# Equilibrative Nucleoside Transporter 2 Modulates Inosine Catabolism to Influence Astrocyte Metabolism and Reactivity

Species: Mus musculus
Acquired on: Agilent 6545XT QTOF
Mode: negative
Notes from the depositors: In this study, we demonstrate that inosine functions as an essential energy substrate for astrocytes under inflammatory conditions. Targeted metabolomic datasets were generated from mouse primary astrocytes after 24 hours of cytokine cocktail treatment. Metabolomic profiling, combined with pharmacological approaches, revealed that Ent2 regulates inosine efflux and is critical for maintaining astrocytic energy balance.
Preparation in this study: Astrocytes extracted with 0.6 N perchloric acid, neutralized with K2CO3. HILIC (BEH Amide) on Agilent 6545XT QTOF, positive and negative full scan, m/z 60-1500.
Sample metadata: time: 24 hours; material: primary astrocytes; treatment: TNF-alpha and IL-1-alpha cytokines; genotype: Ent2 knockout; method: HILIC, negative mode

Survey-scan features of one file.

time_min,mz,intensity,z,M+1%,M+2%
3.56,942.8,4.6e3,-,-,-
3.56,1088.8,4.6e2,-,-,-
3.57,159.0,1.8e4,-,-,-
3.57,1236.7,1.0e3,1,48,-
3.58,355.9,9.6e2,-,-,-
3.59,548.9,4.7e4,-,-,-
3.59,452.9,2.0e4,1,7,-
3.59,550.9,1.3e4,-,-,-
3.59,843.8,2.1e3,-,-,-
3.59,1042.8,6.2e2,-,-,-
3.60,1138.8,1.2e3,1,38,-
3.60,1333.7,4.1e2,-,-,-
3.61,454.9,1.3e3,-,-,-
3.67,108.0,4.1e2,-,-,-
3.67,1062.7,4.0e2,-,-,-
3.68,88.0,1.0e3,-,-,-
3.68,866.8,6.9e2,-,-,-
3.68,61.0,6.9e2,-,-,-
3.68,670.8,6.7e2,-,-,-
3.68,964.8,6.5e2,-,-,-
3.69,1022.8,1.0e3,1,49,-
3.69,966.8,5.5e2,-,-,-
3.69,1122.8,4.5e2,-,-,-
3.70,826.9,6.2e3,1,13,-
3.70,828.9,2.7e3,-,-,-
3.70,924.8,2.4e3,1,23,-
3.70,1024.8,8.2e2,-,-,-
3.70,434.9,3.7e4,1,6,14
3.70,532.9,1.5e4,1,8,20
3.70,630.9,1.4e4,1,8,26
3.70,728.9,8.9e3,1,10,-
3.70,730.9,3.1e3,-,-,-
3.70,768.8,7.1e2,-,-,-
3.71,337.0,3.5e4,1,4,9
3.71,239.0,2.1e4,1,4,4
3.71,516.9,1.4e4,1,8,14
3.71,614.9,1.2e4,-,-,-
3.71,712.9,9.4e3,1,12,-
3.71,810.9,5.1e3,1,14,-
3.71,616.9,2.3e3,-,-,-
3.71,908.9,2.0e3,-,-,-
3.71,812.9,2.0e3,-,-,-
3.71,1006.8,8.8e2,-,-,-
3.71,910.9,8.6e2,-,-,-
3.71,392.9,5.6e2,-,-,-
3.71,850.8,5.4e2,-,-,-
3.71,295.0,4.8e2,-,-,-
3.72,321.0,4.8e4,1,4,4
3.72,419.0,3.9e4,1,6,8
3.72,501.0,2.1e4,1,7,10
3.72,599.0,1.5e4,-,-,-
3.72,681.0,1.3e4,-,-,-
3.72,696.9,1.0e4,-,-,-
3.72,794.9,5.2e3,-,-,-
3.73,403.0,6.9e4,1,5,3
3.73,665.0,2.5e4,1,9,9
3.73,583.0,2.1e4,1,9,9
3.73,763.0,9.7e3,1,16,-
3.73,926.9,2.4e3,1,22,21
3.73,683.0,1.9e3,-,-,-
3.73,868.8,7.0e2,-,-,-
3.73,1032.9,6.0e2,-,-,-
3.74,141.0,8.5e5,1,3,-
3.74,567.0,4.1e4,1,8,4
3.74,485.0,4.1e4,1,7,4
3.74,747.0,1.7e4,1,11,-
3.74,829.0,7.2e3,1,17,11
3.74,911.0,2.9e3,1,24,14
3.74,1008.9,1.3e3,-,-,-
3.74,1016.9,7.6e2,-,-,-
3.74,950.9,7.2e2,-,-,-
3.74,1173.0,4.2e2,-,-,-
3.74,1090.9,4.2e2,-,-,-
3.75,223.0,9.1e4,1,3,1
3.75,649.0,5.1e4,1,9,4
3.75,731.0,3.6e4,1,11,5
3.75,993.0,1.9e3,1,31,-
3.75,1075.0,8.9e2,-,-,-
3.75,1157.0,6.0e2,-,-,-
3.75,1025.9,4.1e2,-,-,-
3.75,305.0,2.1e5,1,4,1
3.75,813.0,1.4e4,1,15,7
3.75,895.0,5.4e3,1,18,9
3.75,977.0,3.4e3,1,26,-
3.75,1083.0,4.8e2,-,-,-
3.75,1239.0,4.4e2,-,-,-
3.75,1149.0,4.0e2,-,-,-
3.76,387.0,2.8e5,1,5,1
3.76,469.0,1.4e5,1,7,1
3.76,551.0,9.2e4,1,8,1
3.76,633.0,8.0e4,1,9,1
3.76,715.0,5.3e4,1,10,2
3.76,797.0,1.6e4,1,12,-
3.76,879.0,4.5e3,1,20,-
3.76,345.0,3.0e3,-,-,-
3.76,961.0,2.4e3,1,22,-
3.76,1059.0,1.4e3,-,-,-
3.76,985.0,9.1e2,-,-,-
3.76,1043.0,8.7e2,-,-,-
3.76,903.0,8.5e2,-,-,-
3.76,1141.0,6.6e2,-,-,-
3.76,1165.0,5.2e2,-,-,-
3.76,1067.0,5.1e2,-,-,-
3.76,1223.0,5.0e2,-,-,-
3.76,1018.0,4.5e2,-,-,-
3.77,575.0,2.6e3,-,-,-
3.77,657.0,2.1e3,-,-,-
3.77,739.0,1.7e3,1,16,-
3.77,919.0,1.3e3,1,24,-
3.77,821.0,1.2e3,-,-,-
3.77,1001.0,9.7e2,1,36,-
3.78,411.0,3.4e3,-,-,-
3.78,493.0,2.1e3,-,-,-
3.78,673.0,2.1e3,1,17,-
3.78,755.0,2.0e3,1,17,-
3.78,837.0,1.9e3,-,-,-
3.78,509.0,1.2e3,-,-,-
3.78,934.9,9.6e2,-,-,-
3.78,97.0,5.9e2,-,-,-
3.78,1099.0,3.9e2,-,-,-
3.79,329.0,3.1e3,-,-,-
3.79,591.0,2.4e3,-,-,-
3.79,509.0,1.4e3,-,-,-
3.79,427.0,1.4e3,-,-,-
3.79,525.0,1.1e3,-,-,-
3.79,770.9,1.0e3,-,-,-
3.79,852.9,1.0e3,-,-,-
3.79,127.0,5.3e2,-,-,-
3.79,607.0,4.3e2,-,-,-
3.80,99.0,2.3e3,-,-,-
3.80,263.0,2.0e3,-,-,-
3.80,427.0,1.5e3,-,-,-
3.80,606.9,1.5e3,-,-,-
3.80,181.0,1.4e3,-,-,-
3.80,786.9,6.0e2,-,-,-
3.80,704.9,5.9e2,-,-,-
3.80,361.0,1.4e3,-,-,-
3.80,524.9,9.6e2,-,-,-
3.80,622.9,9.0e2,-,-,-
3.80,541.0,6.4e2,-,-,-
3.80,337.0,4.6e2,-,-,-
3.81,442.9,7.8e2,-,-,-
3.81,540.9,6.9e2,-,-,-
3.82,247.0,1.6e3,-,-,-
3.82,638.9,4.6e2,-,-,-
3.83,157.0,6.1e3,-,-,-
3.83,263.0,1.2e3,-,-,-
3.83,360.9,9.6e2,-,-,-
3.83,159.0,4.7e2,-,-,-
3.84,458.9,4.3e2,-,-,-
3.85,119.0,6.4e3,1,7,-
3.86,115.0,4.7e2,-,-,-
3.88,376.9,5.8e2,-,-,-
3.90,278.9,6.0e2,-,-,-
3.90,195.1,5.5e2,-,-,-
3.93,61.0,5.0e2,-,-,-
3.94,220.9,3.9e2,-,-,-
3.96,146.1,6.1e2,-,-,-
3.97,85.0,9.0e2,-,-,-
4.00,98.9,2.4e4,-,-,-
4.00,83.0,2.5e3,-,-,-
4.00,145.1,9.8e3,1,6,-
4.00,127.1,1.8e3,-,-,-
4.00,167.0,7.8e2,-,-,-
4.00,128.0,6.0e2,-,-,-
4.01,101.1,7.0e2,-,-,-
4.01,227.1,4.9e2,-,-,-
4.02,183.0,8.3e2,-,-,-
4.05,104.0,3.0e3,-,-,-
4.07,74.0,1.6e3,-,-,-
4.08,131.0,5.6e2,-,-,-
4.12,171.0,9.5e2,-,-,-
4.12,77.0,8.5e2,-,-,-
4.13,242.1,1.6e4,1,6,-
4.13,316.1,7.8e3,1,9,-
4.13,161.0,6.0e2,-,-,-
4.13,168.0,5.5e2,-,-,-
4.15,99.0,9.6e2,-,-,-
4.22,167.0,4.4e2,-,-,-
4.23,85.0,2.9e4,1,4,9
4.23,129.0,2.2e3,-,-,-
4.25,131.0,7.2e2,-,-,-
4.27,214.0,8.0e3,1,6,-
4.27,79.0,1.4e3,-,-,-
4.28,140.0,9.7e2,-,-,-
4.30,100.9,6.1e3,-,-,-
4.33,320.1,9.5e2,-,-,-
4.35,113.0,4.2e2,-,-,-
4.35,71.0,8.1e2,-,-,-
4.36,161.0,4.4e3,1,9,-
4.36,87.0,4.1e3,-,-,-
4.36,99.0,1.3e3,-,-,-
4.36,101.0,5.2e2,-,-,-
4.37,179.1,7.9e4,1,4,1
4.37,125.0,1.2e3,-,-,-
4.37,239.1,6.1e2,-,-,-
4.38,359.1,1.5e3,-,-,-
4.46,117.0,1.1e3,-,-,-
4.47,73.0,6.4e3,-,-,-
4.47,288.1,5.3e2,-,-,-
4.49,101.0,5.4e2,-,-,-
4.50,174.0,3.4e3,-,-,-
4.50,147.0,1.0e3,-,-,-
4.50,146.0,5.5e2,-,-,-
4.50,129.0,5.3e2,-,-,-
4.50,421.1,1.8e4,1,10,5
4.50,88.0,4.4e3,-,-,-
4.50,306.1,3.8e3,1,9,-
4.50,130.1,3.4e3,-,-,-
4.50,459.0,9.5e2,-,-,-
4.50,115.0,7.9e2,-,-,-
4.50,103.0,7.0e2,-,-,-
4.50,272.1,6.0e2,-,-,-
4.51,419.1,4.2e3,1,16,-
4.51,71.0,6.6e2,-,-,-
4.55,102.1,3.2e4,1,4,-
4.55,146.0,2.7e4,1,4,-
4.55,128.0,5.1e3,-,-,-
4.55,184.0,2.2e3,-,-,-
4.55,168.0,1.6e3,-,-,-
4.55,331.1,6.0e2,-,-,-
4.55,74.0,5.1e2,-,-,-
4.55,391.0,4.2e2,-,-,-
4.60,61.0,4.4e2,-,-,-
4.62,307.1,8.9e2,-,-,-
4.65,88.0,1.1e4,1,4,-
4.65,170.0,8.1e2,-,-,-
4.65,154.0,5.0e2,-,-,-
4.65,132.0,9.7e3,-,-,-
4.68,71.0,3.7e3,1,10,-
4.68,89.0,1.4e3,-,-,-
4.69,133.0,4.8e3,-,-,-
4.69,115.0,4.2e3,-,-,-
4.69,225.1,2.6e3,-,-,-
4.69,73.0,2.4e3,-,-,-
4.71,160.1,7.3e2,-,-,-
4.72,116.1,4.3e2,-,-,-
4.79,59.0,1.1e3,-,-,-
4.79,272.1,4.7e2,-,-,-
4.86,79.0,3.0e3,-,-,-
4.86,386.0,2.3e3,1,15,-
4.87,81.0,2.2e3,-,-,-
4.94,157.0,7.2e2,-,-,-
4.96,255.2,4.5e2,-,-,-
4.99,141.0,8.6e2,-,-,-
5.03,346.1,2.9e3,-,-,-
5.11,197.0,5.4e2,-,-,-
5.13,606.1,1.3e4,1,13,3
5.13,662.1,1.0e3,-,-,-
5.13,644.0,9.8e2,-,-,-
5.13,540.1,6.3e2,-,-,-
5.13,628.1,5.4e2,-,-,-
5.14,121.0,2.3e3,-,-,-
5.14,165.0,4.3e2,-,-,-
5.14,97.0,7.3e3,-,-,-
5.14,146.0,3.6e3,-,-,-
5.14,190.0,9.2e2,-,-,-
5.14,80.0,9.1e2,-,-,-
5.14,194.9,4.1e2,-,-,-
5.15,77.0,1.2e3,-,-,-
5.15,116.9,4.9e2,-,-,-
5.16,333.1,1.9e3,-,-,-
5.19,157.0,5.4e2,-,-,-
5.21,173.0,1.5e3,-,-,-
5.22,119.0,2.0e3,-,-,-
5.22,136.9,4.1e2,-,-,-
5.23,77.0,4.4e3,1,8,-
5.23,154.9,1.3e3,-,-,-
5.24,95.0,1.1e3,-,-,-
5.24,487.1,6.7e2,-,-,-
5.26,323.0,1.0e4,1,7,-
5.26,121.0,2.2e3,-,-,-
5.26,87.0,4.3e2,-,-,-
5.27,401.0,8.5e2,-,-,-
5.27,317.1,8.1e2,-,-,-
5.28,79.0,7.0e4,-,-,-
5.28,146.0,4.5e3,-,-,-
5.28,97.0,1.5e3,-,-,-
5.28,421.1,6.1e2,-,-,-
5.28,63.0,5.1e2,-,-,-
5.29,210.0,2.7e3,-,-,-
5.29,248.0,9.9e2,-,-,-
5.29,232.0,9.0e2,-,-,-
5.29,524.1,1.9e3,-,-,-
5.29,190.0,1.1e3,-,-,-
5.31,129.0,1.2e3,-,-,-
5.32,85.0,7.3e3,-,-,-
5.32,111.0,5.6e2,-,-,-
5.32,116.9,4.2e2,-,-,-
5.34,445.1,2.5e3,1,17,-
5.36,347.0,1.4e4,1,8,-
5.36,385.0,8.2e2,-,-,-
5.38,173.0,1.3e3,-,-,-
5.38,154.9,1.2e3,-,-,-
5.38,62.0,4.4e2,-,-,-
5.39,194.9,6.8e2,-,-,-
5.40,165.0,6.3e2,-,-,-
5.41,229.0,5.6e2,-,-,-
5.41,154.0,5.4e2,-,-,-
5.43,178.9,1.6e3,-,-,-
5.43,197.0,6.7e2,-,-,-
5.44,80.0,5.0e2,-,-,-
5.44,330.9,9.7e2,-,-,-
5.44,412.9,5.9e2,-,-,-
5.45,97.0,1.7e5,-,-,-
5.45,194.9,1.9e4,-,-,-
5.45,176.9,8.8e3,-,-,-
5.45,292.9,5.0e3,-,-,-
5.45,278.9,3.4e3,1,8,-
5.45,414.8,1.5e3,-,-,-
5.45,254.9,1.4e3,-,-,-
5.45,390.9,1.3e3,-,-,-
5.45,334.9,1.1e3,-,-,-
5.45,232.9,9.9e2,-,-,-
5.45,158.9,8.1e2,-,-,-
5.45,296.9,7.5e2,-,-,-
5.45,314.9,6.2e2,-,-,-
5.45,488.9,5.7e2,-,-,-
5.46,79.0,5.0e5,-,-,-
5.46,236.9,4.6e3,-,-,-
5.46,81.0,1.6e3,-,-,-
5.46,174.9,1.3e3,-,-,-
5.46,156.9,1.2e3,-,-,-
5.46,216.9,9.6e2,-,-,-
5.46,99.0,8.7e2,-,-,-
5.46,199.0,6.5e2,-,-,-
5.46,234.9,4.8e2,-,-,-
5.46,512.8,4.5e2,-,-,-
5.46,526.8,4.4e2,-,-,-
5.47,63.0,3.1e3,-,-,-
5.47,428.9,8.7e2,-,-,-
5.47,259.0,5.0e2,-,-,-
5.47,314.9,4.8e2,-,-,-
5.49,354.1,2.8e3,-,-,-
5.49,250.0,6.8e2,-,-,-
5.49,129.0,5.1e2,-,-,-
5.49,426.0,2.6e4,1,7,2
5.49,524.0,6.7e2,-,-,-
5.49,85.0,4.8e2,-,-,-
5.53,322.0,1.1e3,-,-,-
5.55,140.0,6.4e3,-,-,-
5.56,238.0,5.1e2,-,-,-
5.58,167.0,3.5e3,-,-,-
5.59,185.0,1.6e3,-,-,-
5.61,254.9,4.4e2,-,-,-
5.63,101.0,9.4e2,-,-,-
5.64,338.1,3.1e3,-,-,-
5.64,73.0,1.0e3,-,-,-
5.64,117.0,8.0e2,-,-,-
5.64,73.0,5.9e2,-,-,-
5.68,192.0,1.1e3,-,-,-
5.69,337.0,1.1e3,-,-,-
5.70,85.0,1.1e4,-,-,-
5.71,191.0,2.1e4,-,-,-
5.71,87.0,1.7e4,-,-,-
5.71,129.0,3.3e3,-,-,-
5.71,147.0,2.6e3,-,-,-
5.71,103.0,1.0e3,-,-,-
5.72,726.2,1.8e3,1,24,-
5.72,362.6,1.5e3,-,-,-
5.72,363.1,5.7e2,-,-,-
5.72,67.0,5.2e2,-,-,-
5.72,425.1,4.3e2,-,-,-
5.73,111.0,1.4e4,1,5,-
5.73,168.0,5.4e3,-,-,-
5.73,403.0,2.1e3,-,-,-
5.73,242.1,9.4e2,-,-,-
5.74,59.0,5.2e2,-,-,-
5.74,280.0,4.8e2,-,-,-
5.74,96.0,4.1e2,-,-,-
5.74,123.0,4.0e2,-,-,-
5.74,86.0,5.9e2,-,-,-
5.74,88.0,5.2e2,-,-,-
5.79,610.1,4.0e2,-,-,-
5.79,155.0,3.9e2,-,-,-
5.80,295.0,2.3e3,-,-,-
5.80,294.0,6.6e2,-,-,-
5.85,173.0,6.2e2,-,-,-
5.88,592.1,1.0e3,-,-,-
5.90,201.0,5.0e2,-,-,-
5.90,641.9,4.5e2,-,-,-
5.91,506.0,7.8e4,1,6,1
5.91,543.9,1.8e3,-,-,-
5.91,528.0,1.5e3,-,-,-
5.91,426.0,1.2e3,-,-,-
5.92,588.0,8.8e2,-,-,-
5.92,134.0,5.4e2,-,-,-
5.93,158.9,5.1e2,-,-,-
5.93,402.0,4.2e2,-,-,-
5.93,579.0,1.4e3,-,-,-
5.97,320.1,1.1e4,1,10,-
5.97,302.1,8.4e3,1,9,-
5.97,240.1,3.0e3,-,-,-
5.97,110.0,2.1e3,-,-,-
5.97,216.1,1.1e3,-,-,-
5.97,196.1,6.0e2,-,-,-
5.98,85.0,4.7e3,-,-,-
5.98,97.0,3.1e3,-,-,-
6.01,273.0,4.1e2,-,-,-
6.07,442.0,1.5e3,-,-,-
